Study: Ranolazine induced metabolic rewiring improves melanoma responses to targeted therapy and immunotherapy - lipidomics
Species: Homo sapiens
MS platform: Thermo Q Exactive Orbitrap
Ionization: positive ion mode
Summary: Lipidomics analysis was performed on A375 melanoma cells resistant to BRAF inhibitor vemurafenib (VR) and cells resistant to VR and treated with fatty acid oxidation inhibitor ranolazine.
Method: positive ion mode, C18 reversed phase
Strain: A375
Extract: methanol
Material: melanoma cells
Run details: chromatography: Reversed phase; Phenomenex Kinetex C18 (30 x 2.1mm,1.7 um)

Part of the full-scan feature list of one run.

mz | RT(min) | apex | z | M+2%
486.306 | 4.58 | 3.0e4 | - | -
414.234 | 4.60 | 3.9e4 | - | -
402.212 | 4.60 | 3.8e4 | - | -
434.312 | 4.60 | 3.3e4 | - | -
442.316 | 4.60 | 3.3e4 | - | -
406.280 | 4.60 | 3.2e4 | - | -
343.176 | 4.62 | 5.2e4 | - | -
314.160 | 4.62 | 3.3e4 | - | -
191.143 | 4.65 | 4.3e4 | - | -
327.217 | 4.67 | 4.8e4 | - | -
338.218 | 4.67 | 3.3e4 | - | -
357.228 | 4.67 | 3.1e4 | - | -
484.270 | 4.69 | 2.4e5 | - | -
199.097 | 4.69 | 9.9e4 | - | -
276.145 | 4.69 | 8.3e4 | - | -
526.318 | 4.69 | 6.5e4 | - | -
320.171 | 4.69 | 6.0e4 | - | -
360.201 | 4.69 | 5.5e4 | - | -
362.181 | 4.69 | 5.4e4 | - | -
238.213 | 4.69 | 5.0e4 | - | -
252.160 | 4.69 | 4.8e4 | - | -
532.313 | 4.69 | 4.1e4 | - | -
173.096 | 4.69 | 3.8e4 | - | -
350.181 | 4.69 | 3.7e4 | - | -
500.322 | 4.69 | 3.7e4 | - | -
156.158 | 4.69 | 3.6e4 | - | -
414.285 | 4.69 | 3.4e4 | - | -
274.129 | 4.69 | 3.1e4 | - | -
125.096 | 4.69 | 3.0e4 | - | -
183.102 | 4.71 | 2.5e5 | - | -
313.165 | 4.71 | 8.3e4 | - | -
153.055 | 4.71 | 6.9e4 | - | -
211.097 | 4.71 | 6.6e4 | - | -
241.107 | 4.71 | 6.4e4 | - | -
229.108 | 4.71 | 6.3e4 | - | -
207.102 | 4.71 | 5.5e4 | - | -
179.143 | 4.71 | 5.1e4 | - | -
285.134 | 4.71 | 5.0e4 | - | -
313.180 | 4.71 | 4.2e4 | - | -
258.134 | 4.71 | 4.1e4 | - | -
373.187 | 4.71 | 4.0e4 | - | -
436.234 | 4.71 | 4.0e4 | - | -
367.249 | 4.71 | 3.6e4 | - | -
275.149 | 4.71 | 3.5e4 | - | -
282.170 | 4.71 | 3.4e4 | - | -
530.334 | 4.71 | 3.4e4 | - | -
197.081 | 4.71 | 2.8e4 | - | -
247.051 | 4.73 | 1.1e5 | - | -
135.081 | 4.73 | 1.1e5 | - | -
377.197 | 4.73 | 1.0e5 | - | -
171.065 | 4.73 | 8.9e4 | - | -
306.155 | 4.73 | 7.5e4 | - | -
364.197 | 4.73 | 7.5e4 | - | -
780.570 | 4.73 | 7.4e4 | - | -
290.082 | 4.73 | 6.5e4 | - | -
132.133 | 4.73 | 5.8e4 | - | -
237.113 | 4.73 | 5.2e4 | - | -
369.192 | 4.73 | 4.9e4 | - | -
287.186 | 4.73 | 4.3e4 | - | -
248.150 | 4.73 | 4.3e4 | - | -
215.092 | 4.73 | 4.3e4 | - | -
173.081 | 4.73 | 4.2e4 | - | -
193.086 | 4.73 | 4.1e4 | - | -
259.118 | 4.73 | 3.6e4 | - | -
210.134 | 4.75 | 2.2e5 | - | -
343.296 | 4.75 | 1.3e5 | - | -
212.059 | 4.75 | 9.1e4 | - | -
240.233 | 4.75 | 5.8e4 | - | -
721.508 | 4.75 | 5.6e4 | - | -
264.145 | 4.75 | 4.9e4 | - | -
214.108 | 4.75 | 3.7e4 | - | -
180.102 | 4.78 | 3.0e5 | - | -
277.285 | 4.78 | 2.2e5 | 1 | -
166.087 | 4.78 | 1.2e5 | - | -
332.332 | 4.78 | 6.8e4 | - | -
200.060 | 4.80 | 3.3e5 | - | -
219.091 | 4.80 | 2.8e5 | - | -
203.113 | 4.80 | 1.6e5 | - | -
199.002 | 4.80 | 1.2e5 | - | -
184.082 | 4.80 | 1.0e5 | - | -
261.181 | 4.80 | 6.3e4 | - | -
250.129 | 4.80 | 3.7e4 | - | -
193.191 | 4.82 | 3.4e5 | - | -
207.207 | 4.82 | 2.0e5 | - | -
365.106 | 4.82 | 1.8e5 | - | -
399.178 | 4.82 | 1.3e5 | - | -
230.248 | 4.82 | 9.1e4 | - | -
179.176 | 4.82 | 9.0e4 | - | -
297.133 | 4.82 | 5.6e4 | - | -
236.236 | 4.82 | 4.5e4 | - | -
250.252 | 4.82 | 4.2e4 | - | -
397.184 | 4.82 | 3.5e4 | - | -
399.200 | 4.82 | 3.1e4 | - | -
164.921 | 4.86 | 1.3e5 | - | -
760.586 | 4.86 | 1.1e5 | 1 | -
132.143 | 4.86 | 5.7e4 | - | -
786.601 | 4.86 | 4.6e4 | - | -
734.570 | 4.86 | 3.8e4 | - | -
758.570 | 4.86 | 3.7e4 | - | -
746.570 | 4.86 | 3.0e4 | - | -
501.318 | 4.88 | 2.3e4 | - | -
